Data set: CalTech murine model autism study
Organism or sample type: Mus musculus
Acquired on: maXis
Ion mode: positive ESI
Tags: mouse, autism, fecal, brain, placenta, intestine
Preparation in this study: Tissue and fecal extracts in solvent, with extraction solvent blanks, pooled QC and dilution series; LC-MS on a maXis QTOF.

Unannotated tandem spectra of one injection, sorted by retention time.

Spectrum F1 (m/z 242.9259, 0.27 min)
96.9216	76
104.1055	999
112.8953	95
114.8956	82
120.0595	73
154.8822	66
163.9787	142
165.9785	95
184.9286	107
185.9601	354
196.8792	386
198.8721	54
203.0157	60
203.0546	715
203.2379	47
221.0580	92

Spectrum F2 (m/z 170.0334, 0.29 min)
90.9743	10
91.0589	10
124.0901	9
129.0229	10
151.0245	10
151.0480	16
152.0229	220
153.0228	10
164.8270	7
170.0333	999

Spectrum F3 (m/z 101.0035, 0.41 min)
88.0270	74
101.0029	999

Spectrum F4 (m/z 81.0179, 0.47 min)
80.0232	263
81.0174	999

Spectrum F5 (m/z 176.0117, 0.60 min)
84.0410	131
111.0783	126
116.0063	310
125.0070	240
130.0291	105
130.0856	131
131.0540	157
136.9947	192
137.0302	113
146.0084	999
147.0104	205
148.0014	126
153.0152	126
156.9809	131
158.0037	161
160.0800	266
174.0213	157
176.0085	240

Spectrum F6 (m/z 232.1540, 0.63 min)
85.0274	187
86.0967	113
101.0029	79
123.1021	79
128.9522	93
136.9294	85
140.0042	88
146.0169	82
150.9481	79
168.0170	122
172.0343	96
177.1617	82
180.9316	88
197.1551	91
205.0148	105
212.9043	93
219.9370	110
232.1518	999

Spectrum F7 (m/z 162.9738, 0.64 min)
84.9596	999
85.0493	86
95.0570	123
98.9694	147
102.9698	344
116.0057	164
116.9855	164
125.0003	160
136.9530	74
144.9789	98
162.9708	266

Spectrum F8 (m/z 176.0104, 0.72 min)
85.0640	118
86.0060	134
98.9726	92
116.0069	378
116.0614	88
116.9761	134
118.9402	97
125.0081	118
130.0156	97
134.9923	92
137.0038	139
137.0679	113
141.0925	109
146.0070	999
147.0105	160
147.9960	88
158.9626	97
160.0743	252

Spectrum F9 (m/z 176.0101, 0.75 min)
98.9763	75
100.0368	78
116.0063	235
125.0094	78
130.9656	202
131.0034	100
135.0024	63
138.9521	69
146.0083	999
147.0046	257
148.0532	112
152.9488	151
157.1216	66
158.0069	247
158.0636	85
160.0739	266
166.9941	66
167.0142	81

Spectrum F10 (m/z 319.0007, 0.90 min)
84.9625	95
103.0354	99
136.9282	142
144.0700	180
161.0125	99
161.0924	161
162.9734	175
163.9659	109
180.9842	999
185.1327	99
194.9697	123
198.9877	388
237.1438	123
240.9848	260
241.0876	137
241.1380	99
258.9918	109
293.1628	99

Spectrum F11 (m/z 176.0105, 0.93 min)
84.9568	72
99.0440	109
102.0129	161
102.9890	105
107.0006	169
117.0669	105
123.0434	101
134.9896	105
137.0689	89
146.0064	991
148.9727	113
152.9509	85
158.0168	89
160.0749	999
166.0592	153
167.0180	85

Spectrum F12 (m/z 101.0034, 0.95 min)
84.0770	112
101.0039	999

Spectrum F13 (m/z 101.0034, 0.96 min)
84.0816	95
88.0267	73
97.0274	115
101.0028	999

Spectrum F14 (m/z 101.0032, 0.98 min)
94.9892	44
97.0255	54
101.0033	999

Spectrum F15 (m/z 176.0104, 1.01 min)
84.9605	58
98.9782	202
100.0708	58
116.0050	35
116.9771	48
125.0035	234
131.0019	69
132.0704	50
146.0067	244
147.0135	114
150.0139	58
159.0704	50
159.9719	72
160.0320	82
160.0762	999
166.9885	45
176.0104	66

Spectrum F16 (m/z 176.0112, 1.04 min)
84.9612	131
98.9773	65
100.0748	123
100.9984	74
106.9997	101
116.0045	306
124.9986	115
125.0130	90
132.0860	76
137.0026	142
146.0060	789
147.0066	68
147.9928	96
157.1222	101
158.0035	82
158.9714	68
160.0556	117
160.0779	999

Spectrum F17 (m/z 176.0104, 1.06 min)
84.9602	112
116.0085	130
116.9877	112
121.9625	130
124.9939	119
129.9762	104
131.0819	104
132.0925	142
137.9983	134
140.0742	123
146.0071	995
148.9787	157
155.0067	224
155.0360	134
159.9100	116
160.0475	104
160.0752	999
164.9867	123

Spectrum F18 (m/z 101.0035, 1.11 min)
79.0211	72
84.0802	86
88.0231	101
97.0303	47
101.0029	999

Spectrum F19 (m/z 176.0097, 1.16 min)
101.0052	82
106.9953	116
116.0074	82
116.9842	79
118.9361	75
125.0038	82
130.0079	69
130.0477	88
133.0651	72
134.9941	72
146.0074	999
146.0344	85
148.0089	104
149.0139	129
150.9750	192
158.9700	75
160.0781	465
163.9279	69

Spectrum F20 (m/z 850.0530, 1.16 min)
139.0179	94
159.0287	82
210.0497	94
245.9376	200
320.1229	118
411.9449	98
453.8538	114
543.9651	133
551.3605	98
563.9675	106
607.3931	149
633.0139	110
675.9267	90
675.9714	114
764.9196	94
807.9956	999
809.0074	282
850.0429	408

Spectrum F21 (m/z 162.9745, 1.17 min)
84.9612	999
102.9663	227
106.9969	123
116.9889	147
120.9810	109
123.0048	147
133.9817	133
143.0001	85
144.9804	123
145.0166	118
145.0881	85
152.9882	114
160.0737	166
162.9709	185

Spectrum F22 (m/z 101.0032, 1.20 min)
88.0276	110
101.0032	999

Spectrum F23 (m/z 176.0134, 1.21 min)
84.9502	66
101.0045	71
106.9905	71
113.9604	88
116.0066	79
116.9850	60
140.9456	60
143.0692	88
146.0073	999
147.0042	79
147.9797	107
148.9759	60
155.0100	71
158.0018	318
159.9761	74
160.0773	63
165.0109	68
165.0522	68

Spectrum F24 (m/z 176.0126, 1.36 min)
84.9622	179
101.0103	160
125.0014	198
126.9580	113
129.9574	141
137.0009	240
146.0051	999
147.0035	269
148.9767	226
149.0146	198
153.9612	155
154.9750	127
158.0002	236
160.0751	127
166.0068	127
166.9858	250
167.0571	184
176.0107	193

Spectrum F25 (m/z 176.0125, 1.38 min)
84.9614	177
97.0984	79
107.0005	92
116.0036	217
116.9858	115
116.9985	105
119.0900	122
125.0116	197
126.0081	85
129.0427	112
146.0069	999
149.0130	99
151.9412	191
155.0116	89
158.0089	299
158.9693	138
161.0645	102
166.9843	115

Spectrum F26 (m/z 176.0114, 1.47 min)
84.9558	133
96.9949	108
98.9782	117
106.9920	137
116.0047	104
124.9026	104
125.0047	104
130.9624	146
134.9958	108
137.0056	296
138.9879	150
145.0302	133
146.0079	999
147.0014	133
150.0020	121
157.9481	112
158.0025	175
167.0278	96

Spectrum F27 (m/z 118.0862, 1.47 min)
98.9749	100
107.0033	92
118.0877	999

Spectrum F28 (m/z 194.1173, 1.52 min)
97.0289	74
105.0718	65
107.0716	74
132.0077	59
135.0461	238
149.1305	71
151.0014	65
153.0100	65
164.9817	56
165.9872	59
166.9920	119
169.9408	71
170.9669	107
175.0178	92
176.9334	116
183.0156	56
188.9736	113
194.1153	999

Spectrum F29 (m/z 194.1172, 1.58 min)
79.0228	76
95.0504	42
118.0717	69
120.0452	49
135.0444	462
148.9722	113
151.0011	46
166.9665	55
167.9517	44
170.1014	88
170.9742	55
171.9629	39
171.9837	58
172.0279	60
175.0317	58
176.9566	51
179.0902	76
194.1154	999

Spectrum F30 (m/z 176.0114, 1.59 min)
95.0106	132
98.9725	95
99.0066	74
116.0065	296
119.0527	107
125.0106	366
130.0625	86
132.0825	103
146.0070	999
147.0076	535
153.0144	111
154.0824	95
157.1191	82
158.0555	82
159.0081	86
159.0969	78
174.1471	90
176.0154	214

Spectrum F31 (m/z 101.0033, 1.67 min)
76.9998	34
79.0212	32
84.0788	31
88.0245	185
97.0305	114
101.0028	999

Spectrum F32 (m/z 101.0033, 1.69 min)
79.0197	115
80.9945	36
85.0256	26
86.0053	82
86.0387	30
88.0227	175
95.0092	60
97.0285	131
99.0316	28
101.0033	999

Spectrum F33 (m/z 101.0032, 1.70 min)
75.0884	28
79.0180	97
88.0237	369
92.9094	47
97.0283	237
101.0031	999

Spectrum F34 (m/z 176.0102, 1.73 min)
86.0083	136
91.0559	86
101.0057	162
109.0614	99
116.0042	351
119.0466	96
125.0111	298
131.0506	83
131.0822	99
137.0001	169
145.8409	116
146.0067	999
147.0046	301
148.9783	103
152.9949	93
158.0005	202
170.0527	83
176.0125	152

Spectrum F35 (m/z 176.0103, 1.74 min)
80.9960	85
97.1054	85
100.9969	123
106.9920	97
114.9723	73
116.0031	103
125.0076	363
130.0643	79
137.0041	155
146.0072	999
147.0074	185
148.0739	94
155.0122	97
157.1205	111
158.0029	123
159.0086	91
160.0755	152
163.0376	108

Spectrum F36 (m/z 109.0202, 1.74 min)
76.9943	86
87.0046	999
95.0102	218
96.0090	522

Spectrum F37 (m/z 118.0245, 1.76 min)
86.0032	324
89.9435	197
90.0074	436
95.0112	675
102.0565	380
110.0183	394
116.0049	999

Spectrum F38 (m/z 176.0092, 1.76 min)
107.0032	191
116.0058	142
116.9344	76
117.0108	93
118.0031	106
119.0110	76
125.0105	134
131.0481	90
137.1773	87
141.0155	76
143.8994	74
145.9758	93
146.0076	999
147.0072	450
147.9953	87
150.9749	115
152.0250	79
158.0040	96

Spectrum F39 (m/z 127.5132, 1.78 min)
79.0184	110
104.9993	130
109.1365	151
114.9936	105
116.0009	412
116.9496	156
118.9692	90
120.9857	105
123.9897	115
125.0099	999

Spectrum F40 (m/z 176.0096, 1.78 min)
79.0212	121
97.1036	96
104.0167	66
116.0061	272
124.9914	69
125.0097	256
126.0105	85
130.0654	69
146.0064	999
147.0082	69
148.0730	61
151.0142	44
155.0277	63
158.0033	69
159.0032	83
173.9949	69
174.0187	80

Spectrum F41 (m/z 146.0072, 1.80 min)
79.0202	160
81.0702	204
84.9595	204
108.9855	204
114.9908	284
116.0013	117
118.0668	372
123.9921	430
124.9856	182
125.0111	277
129.1365	109
133.9950	211
134.0191	197
134.9881	80
135.0046	160
141.0146	160
146.0073	999

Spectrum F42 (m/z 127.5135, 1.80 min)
86.0017	138
100.0767	133
106.9896	138
109.1020	128
116.0079	999
116.9726	108
117.0066	133
123.0151	113
124.9894	192
125.0105	143

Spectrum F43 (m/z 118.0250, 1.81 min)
91.0545	350
98.9731	412
116.0079	999
118.0232	399

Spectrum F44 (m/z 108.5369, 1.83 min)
77.0022	443
86.0037	288
87.0026	999
95.0086	865
96.0104	598
98.0206	402

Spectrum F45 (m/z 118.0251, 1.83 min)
76.0404	482
91.0586	589
92.0454	785
97.9889	589
101.0002	268
104.9566	482
108.0185	571
116.0055	999

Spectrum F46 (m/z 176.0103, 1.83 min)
101.0031	73
104.0598	96
116.0060	556
116.1182	103
117.9454	86
125.0122	351
134.0661	99
137.0781	46
145.9781	96
146.0069	999
147.0036	357
153.0057	50
155.0098	93
159.0079	103
165.0544	122
176.0129	172

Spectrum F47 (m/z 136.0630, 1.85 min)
90.9456	75
116.0099	68
119.0363	103
120.9560	62
125.0145	68
133.9809	118
136.0607	999

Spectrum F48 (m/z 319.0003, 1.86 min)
75.0499	121
101.1085	135
110.0696	130
114.0581	135
125.0723	200
144.0638	112
145.0952	139
167.0863	139
174.0756	116
180.9835	999
198.9961	428
219.1419	163
238.0324	139
240.9891	929
252.1580	130
258.9897	195
311.2051	163
313.0469	139

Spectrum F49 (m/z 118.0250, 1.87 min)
79.0007	525
95.0089	999
96.0104	508
99.9477	356

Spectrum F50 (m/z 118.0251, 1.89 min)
86.0031	402
95.0880	326
96.8910	152
97.0075	282
106.9918	369
116.0049	999

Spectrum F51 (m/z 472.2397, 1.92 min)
77.0511	120
86.0968	154
126.0419	133
136.0523	116
143.1190	212
147.1103	263
155.0830	243
209.0936	209
231.1353	113
269.1319	127
270.1660	123
313.0359	116
314.1787	127
437.2282	147
454.2297	192
470.1920	133
470.6815	144
472.2379	999

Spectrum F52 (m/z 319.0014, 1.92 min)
120.0612	236
156.0830	143
161.0926	208
165.1672	194
180.9855	934
198.9953	365
204.1338	130
240.9886	999
242.9859	130
246.1506	227
247.0884	204
251.9124	134
258.9958	231
270.1526	176
289.0897	134
293.0540	130
296.8730	143
303.1075	139

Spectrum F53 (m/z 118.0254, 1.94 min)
106.9906	171
108.0405	439
116.0083	999

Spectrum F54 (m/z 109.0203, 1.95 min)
79.0096	267
87.0056	709
87.9259	267
90.0005	407
95.0052	837
96.0086	383
99.0114	999
104.0153	325
105.0149	325
107.0170	500
109.0183	709

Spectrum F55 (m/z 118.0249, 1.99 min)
91.0534	240
95.0079	305
108.1442	222
109.0243	213
116.0031	999

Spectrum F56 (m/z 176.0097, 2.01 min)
79.0208	69
106.0640	72
109.1020	61
114.9865	88
116.0044	478
118.0203	61
125.0120	163
136.9984	144
139.9370	88
145.9825	75
146.0076	999
147.0030	59
152.9577	61
154.0357	56
156.0950	69
160.0731	67
171.0202	61
174.0996	80

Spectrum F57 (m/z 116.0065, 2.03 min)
97.0632	141
106.9982	156
116.0067	999

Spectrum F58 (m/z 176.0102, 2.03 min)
86.0037	86
98.9829	63
107.0021	78
107.9995	60
116.0051	550
119.0513	86
125.0112	213
138.1760	130
146.0063	999
146.0665	75
146.9430	66
147.0073	539
147.1457	46
149.1327	55
156.0153	69
157.1204	115

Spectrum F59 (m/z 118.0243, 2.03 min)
95.0053	250
106.8754	211
107.9962	219
116.0046	999

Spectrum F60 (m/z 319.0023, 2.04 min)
123.0811	130
124.0088	147
143.1221	130
143.1590	164
160.0469	139
161.0977	210
162.9693	428
163.1084	235
180.9836	999
181.9821	164
198.9923	222
200.9191	172
240.9483	197
240.9907	256
258.9948	243
301.0325	139
307.1677	134
317.1068	206
